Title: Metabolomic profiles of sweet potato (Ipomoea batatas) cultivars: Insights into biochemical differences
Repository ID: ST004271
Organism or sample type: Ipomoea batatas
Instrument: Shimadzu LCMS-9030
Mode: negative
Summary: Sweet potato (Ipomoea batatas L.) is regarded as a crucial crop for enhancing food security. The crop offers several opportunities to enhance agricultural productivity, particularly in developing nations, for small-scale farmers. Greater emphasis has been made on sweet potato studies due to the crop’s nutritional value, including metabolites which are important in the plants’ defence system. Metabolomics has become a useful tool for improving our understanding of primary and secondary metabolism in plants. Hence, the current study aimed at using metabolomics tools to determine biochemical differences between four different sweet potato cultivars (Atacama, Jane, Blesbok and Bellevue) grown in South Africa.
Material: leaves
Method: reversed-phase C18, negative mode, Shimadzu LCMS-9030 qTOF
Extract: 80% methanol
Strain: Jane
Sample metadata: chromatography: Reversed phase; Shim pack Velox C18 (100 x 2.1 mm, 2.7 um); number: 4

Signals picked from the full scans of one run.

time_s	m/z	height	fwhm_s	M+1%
456	377.164	1.1e3	3	-
456	809.500	2.0e3	9	50
456	407.332	1.7e3	1	-
456	429.160	1.4e3	7	-
456	353.143	1.2e3	6	-
457	427.164	3.3e3	6	-
457	132.923	1.8e3	8	-
457	466.167	1.8e3	7	-
457	445.386	4.4e3	8	-
457	134.894	3.5e3	11	-
457	607.257	1.8e3	4	45
457	193.051	1.6e3	10	-
457	136.892	1.3e3	10	-
457	409.363	1.2e3	2	-
457	483.809	1.1e3	5	-
457	112.985	1.1e3	6	-
457	130.944	2.4e3	8	-
457	411.242	2.0e3	8	-
457	144.923	2.0e3	9	-
457	445.484	1.5e3	3	-
457	661.399	1.3e3	6	-
457	552.205	1.2e3	10	-
458	555.208	2.4e3	3	-
458	445.899	1.3e3	3	-
458	481.363	1.1e3	8	-
458	445.626	1.2e3	4	-
458	445.679	1.1e3	4	-
458	556.088	1.8e3	3	-
458	445.337	1.3e3	4	-
458	445.819	1.2e3	2	-
458	255.178	1.1e3	2	-
458	481.469	1.1e3	3	-
459	446.366	1.5e3	3	-
459	592.234	1.8e3	4	43
459	445.792	1.7e3	2	-
459	556.209	1.4e3	2	-
459	651.248	3.8e3	5	49
459	619.248	1.1e3	6	-
460	555.169	3.1e3	2	-
460	535.386	1.4e3	14	-
460	556.427	2.0e3	2	-
460	639.275	1.4e3	5	-
460	649.289	3.6e3	5	45
460	615.293	2.9e3	4	-
460	483.731	1.1e3	2	-
461	659.262	2.1e3	29	-
461	447.352	1.5e3	1	-
461	900.555	1.1e3	3	-
461	555.431	2.5e3	1	30
461	533.289	1.5e3	5	39
461	446.345	1.2e3	5	-
462	583.227	2.4e3	4	-
462	379.286	1.2e3	6	-
462	555.419	3.0e3	1	-
462	549.311	4.4e3	9	-
462	447.146	2.1e3	1	-
462	587.170	1.5e3	20	-
462	555.161	1.2e3	2	-
462	445.344	2.6e3	2	-
462	915.483	1.6e3	4	46
462	648.233	1.5e3	7	39
462	548.435	1.4e3	2	-
462	582.153	1.4e3	2	-
462	567.210	1.2e3	6	-
462	483.424	1.2e3	2	-
463	445.371	2.9e3	3	-
463	951.500	1.7e3	4	49
463	446.085	1.2e3	4	-
463	581.187	3.6e3	2	-
463	601.186	1.7e3	20	53
463	547.424	2.7e3	3	43
463	582.435	1.3e3	4	-
463	581.415	1.3e3	3	-
463	337.206	2.5e3	5	-
463	953.515	2.4e3	6	49
463	584.202	1.7e3	5	-
463	416.258	1.4e3	10	-
463	985.483	1.4e3	12	51
463	647.231	3.3e3	7	-
463	881.496	1.7e3	9	-
463	894.497	1.6e3	12	-
463	548.810	1.2e3	2	-
464	896.659	1.4e3	1	-
464	445.513	1.3e3	1	-
464	446.470	1.3e3	1	-
464	445.596	1.1e3	3	-
464	583.199	4.3e3	9	-
464	421.336	1.5e3	2	-
464	548.410	1.2e3	5	60
464	445.907	1.2e3	2	-
464	446.195	1.1e3	2	-
464	444.857	1.1e3	2	-
464	445.359	2.9e3	2	-
464	581.429	2.2e3	2	-
464	421.452	1.7e3	1	-
464	483.379	1.7e3	4	-
464	445.328	1.6e3	2	-
464	445.482	1.5e3	2	-
464	445.744	1.4e3	2	-
464	879.480	1.3e3	7	-
465	449.166	3.9e3	12	-
465	855.482	1.5e3	8	-
465	547.078	1.3e3	2	-
465	857.497	3.8e3	8	49
465	422.341	2.2e3	1	-
465	449.975	1.5e3	5	-
465	446.962	1.4e3	3	-
465	446.885	1.2e3	2	-
465	448.939	2.9e3	2	-
465	546.180	2.5e3	14	-
465	446.032	1.5e3	4	-
465	447.076	1.4e3	3	-
465	445.949	1.3e3	2	-
465	451.020	1.3e3	14	-
465	447.007	1.2e3	2	-
465	883.513	3.4e3	6	53
465	479.298	3.2e3	14	-
465	436.256	2.4e3	6	-
465	449.544	2.0e3	12	-
465	445.371	1.8e3	2	54
465	931.533	1.7e3	5	42
466	422.354	3.5e3	1	-
466	995.566	3.3e3	7	57
466	449.224	3.1e3	14	-
466	449.055	3.1e3	12	60
466	445.461	1.9e3	2	-
466	421.558	1.7e3	1	-
466	421.850	1.6e3	3	-
466	450.500	1.5e3	3	-
466	421.460	2.4e3	3	-
466	895.698	2.2e3	4	-
466	446.177	1.6e3	3	-
466	451.485	1.2e3	12	-
466	451.082	1.1e3	13	-
466	445.396	1.7e3	2	-
466	449.831	1.4e3	13	-
466	607.257	2.0e3	5	45
466	450.103	1.9e3	13	35
466	451.256	1.6e3	13	-
466	547.067	1.3e3	2	-
466	421.406	1.3e3	2	-
466	445.106	1.3e3	4	74
466	449.905	1.1e3	12	-
467	449.631	3.2e3	13	-
467	581.178	1.7e3	3	-
467	449.690	2.4e3	12	-
467	449.517	2.2e3	15	-
467	445.072	1.4e3	2	-
467	451.054	1.2e3	14	-
467	446.192	1.2e3	2	-
467	444.981	1.2e3	4	-
467	444.601	1.2e3	2	-
467	547.094	1.1e3	1	-
467	421.383	3.7e3	17	-
467	448.887	3.0e3	17	-
467	446.892	1.9e3	2	-
467	448.565	4.2e3	15	-
467	448.467	4.0e3	9	-
467	547.423	2.3e3	3	-
467	422.338	2.2e3	3	-
467	450.171	1.7e3	13	-
467	979.439	1.6e3	11	-
467	422.177	1.5e3	7	-
467	422.045	1.3e3	2	-
467	447.017	1.3e3	1	-
467	445.654	1.2e3	4	-
467	450.644	1.2e3	16	-
467	444.665	1.2e3	1	-
467	446.206	1.2e3	4	-
468	446.073	1.6e3	2	-
468	445.815	1.5e3	3	-
468	450.519	1.4e3	4	-
468	444.338	1.2e3	4	-
468	446.799	1.1e3	3	-
468	445.096	1.9e3	2	-
468	450.035	1.7e3	15	-
468	445.201	1.7e3	6	68
468	450.617	1.4e3	13	-
468	449.935	1.3e3	14	67
468	447.651	3.5e3	9	-
468	695.322	2.6e3	18	-
468	449.715	2.5e3	12	-
468	450.137	2.1e3	14	52
468	449.862	1.4e3	10	-
468	450.590	1.3e3	15	-
468	443.898	1.2e3	3	-
468	448.914	2.7e3	12	-
468	445.364	2.7e3	4	42
468	869.630	1.9e3	6	-
468	450.564	1.8e3	10	-
468	450.696	1.2e3	10	-
468	446.340	1.1e3	2	-
469	450.068	2.1e3	13	-
469	445.996	1.8e3	2	-
469	450.004	1.4e3	20	-
469	547.407	1.3e3	7	-
469	423.627	1.2e3	6	-
469	446.776	1.2e3	2	-
469	446.390	1.1e3	2	-
469	449.661	3.4e3	14	30
469	421.745	1.8e3	4	-
469	546.233	1.6e3	18	-
469	449.779	1.8e3	12	-
469	449.488	1.5e3	13	-
469	446.704	1.5e3	3	-
469	449.804	1.4e3	15	-
469	964.388	1.1e3	7	-
469	444.853	1.1e3	3	-
469	447.943	4.5e3	13	-
469	448.857	4.0e3	15	69
469	895.658	2.5e3	8	-
469	446.484	1.4e3	2	-
469	578.219	1.2e3	9	-
470	450.539	1.6e3	8	-
470	447.110	2.4e3	2	-
470	978.436	2.4e3	12	-
470	869.649	2.2e3	2	-
470	521.283	2.1e3	4	-
470	421.347	2.1e3	1	-
470	421.950	2.0e3	2	-
470	615.166	1.8e3	10	-
470	563.172	1.7e3	14	-
470	445.573	1.4e3	3	-
470	531.177	1.8e3	10	-
470	564.171	1.2e3	10	-
470	446.298	1.1e3	2	-
470	448.992	2.8e3	13	-
470	421.594	2.0e3	11	-
470	991.406	1.9e3	9	-
470	184.984	1.6e3	3	-
471	355.159	1.8e3	7	32
471	444.812	1.2e3	2	-
471	446.921	1.2e3	2	-
471	444.223	1.2e3	2	-
471	421.751	2.4e3	2	-
471	447.040	2.3e3	2	-
471	448.963	2.1e3	13	-
471	422.878	1.4e3	1	-
471	551.182	1.2e3	11	-
471	448.487	2.7e3	13	-
471	421.857	2.3e3	3	-
471	519.168	2.2e3	20	-
471	421.956	2.2e3	2	-
471	872.507	2.1e3	10	-
471	445.515	1.6e3	5	-
471	447.088	1.3e3	2	-
471	444.608	1.1e3	1	-
472	421.697	2.7e3	5	75
472	445.621	2.0e3	2	-
472	952.421	2.0e3	10	-
472	421.882	1.9e3	6	-
472	896.700	1.6e3	3	-
472	445.698	1.6e3	3	-
472	870.638	1.6e3	6	-
472	445.752	1.5e3	3	-
472	893.489	3.9e3	18	-
472	421.671	3.1e3	9	-
472	447.148	2.7e3	1	-
472	895.678	2.6e3	1	-
472	449.598	3.2e3	10	-
472	422.344	1.6e3	8	-
472	548.098	1.3e3	6	-
472	992.409	1.2e3	10	-
472	589.150	1.1e3	7	-
472	446.375	1.1e3	2	-
473	421.538	2.2e3	9	-
473	422.147	1.8e3	10	-
473	445.480	1.5e3	2	103
473	447.068	1.5e3	5	-
473	446.870	1.5e3	2	-
473	421.976	2.3e3	4	-
473	449.741	2.1e3	5	-
473	869.672	1.6e3	4	44
473	953.425	1.5e3	11	46
473	422.876	1.4e3	3	-
473	445.613	1.3e3	2	-
473	421.348	3.2e3	4	-
473	421.952	2.5e3	6	-
473	445.593	1.7e3	2	-
473	421.820	1.6e3	2	-
473	447.474	3.7e3	12	-
473	253.218	1.8e3	12	-
474	421.857	2.4e3	5	-
474	421.502	2.0e3	4	-
474	421.641	1.8e3	9	-
474	445.333	1.8e3	1	-
474	422.179	1.5e3	6	-
474	422.121	1.5e3	7	-
474	423.633	1.7e3	2	-
474	445.525	1.2e3	2	-
474	184.982	2.0e3	4	-
474	422.001	2.2e3	6	-
475	449.757	1.8e3	6	-
475	374.133	1.6e3	8	-
475	450.519	1.2e3	2	-
475	422.413	1.2e3	12	-
475	547.440	1.2e3	4	-
475	421.798	3.1e3	5	-
476	547.457	1.1e3	2	-
476	519.214	2.7e3	14	-
476	422.053	2.3e3	8	-
477	447.143	1.6e3	2	-
477	421.913	1.2e3	1	-
477	959.467	1.2e3	23	-
478	959.598	3.4e3	7	59
478	447.064	1.2e3	3	-
478	422.138	1.9e3	3	-
478	447.099	1.1e3	2	-
478	445.167	1.4e3	2	-
478	448.441	2.5e3	5	-
478	447.128	2.1e3	2	-
478	505.210	1.8e3	24	-
479	447.189	2.3e3	3	-
479	421.773	1.6e3	3	-
479	421.354	1.5e3	1	-
479	619.258	2.9e3	5	50
480	422.091	1.3e3	1	-
480	517.246	1.2e3	24	-
480	567.155	3.1e3	7	-
480	583.228	2.6e3	23	35
480	546.175	1.6e3	6	-
480	572.118	1.3e3	4	-
480	445.458	1.2e3	2	-
480	576.179	1.2e3	15	-
480	568.151	3.4e3	22	41
480	588.179	2.1e3	24	45
481	421.538	2.1e3	2	-
481	449.568	2.1e3	3	-
481	381.232	1.3e3	11	-
481	450.501	1.2e3	4	-
481	964.415	1.1e3	3	-
481	447.620	2.9e3	4	-
481	423.071	1.8e3	4	-
481	421.730	1.4e3	1	-
481	421.165	1.3e3	3	-
481	461.268	2.7e3	9	31
481	422.705	2.5e3	9	-
481	895.677	2.3e3	1	-
481	311.169	1.5e3	10	-
482	421.745	3.1e3	2	-
482	449.352	2.0e3	2	-
482	447.110	1.6e3	1	-
482	447.048	1.4e3	3	-
482	521.275	1.2e3	4	-
482	445.356	1.2e3	2	-
482	447.467	4.3e3	8	-
482	184.981	1.6e3	3	-
482	425.245	1.1e3	4	-
482	449.597	2.1e3	6	-
482	341.199	2.2e3	11	-
482	422.121	2.1e3	8	-
482	422.793	2.1e3	7	-
482	423.571	1.4e3	8	-
482	896.680	1.1e3	4	-
482	422.363	3.3e3	12	-
482	421.882	2.8e3	7	-
482	422.049	2.8e3	7	-
482	422.732	2.3e3	9	-
482	422.608	2.3e3	9	-
482	422.953	1.5e3	9	-
482	422.103	1.4e3	3	-
482	423.600	1.3e3	6	-
482	524.167	1.2e3	20	-
483	421.770	3.8e3	5	-
483	421.642	3.3e3	6	77
483	421.927	2.5e3	6	-
483	422.001	2.4e3	7	-
483	422.196	2.3e3	7	-
483	422.658	2.2e3	10	-
483	870.683	1.3e3	4	-
483	421.567	3.6e3	7	81
483	504.160	3.1e3	9	-
483	542.135	2.4e3	8	-
483	448.441	2.3e3	2	-
483	422.344	2.2e3	8	121
483	423.121	1.4e3	11	-
483	421.715	4.3e3	3	-
483	421.697	3.8e3	7	51
483	303.200	1.9e3	8	-
483	423.048	1.8e3	4	-
483	422.986	1.5e3	9	-
483	423.666	1.3e3	4	29
483	421.546	1.3e3	4	-
483	422.563	2.7e3	9	-
483	421.594	2.4e3	7	-
483	422.535	2.2e3	22	-
483	521.288	1.8e3	1	-
483	422.823	1.6e3	9	-
483	449.747	1.3e3	1	-
483	422.435	1.3e3	7	-
483	964.408	1.1e3	2	-
484	421.670	3.6e3	9	-
484	866.467	2.9e3	11	34
484	421.864	2.3e3	4	-
484	422.588	2.3e3	8	69
484	422.761	2.1e3	11	75
484	132.923	1.3e3	10	-
484	422.633	2.6e3	10	-
484	869.666	2.6e3	2	-
484	421.610	1.8e3	7	-
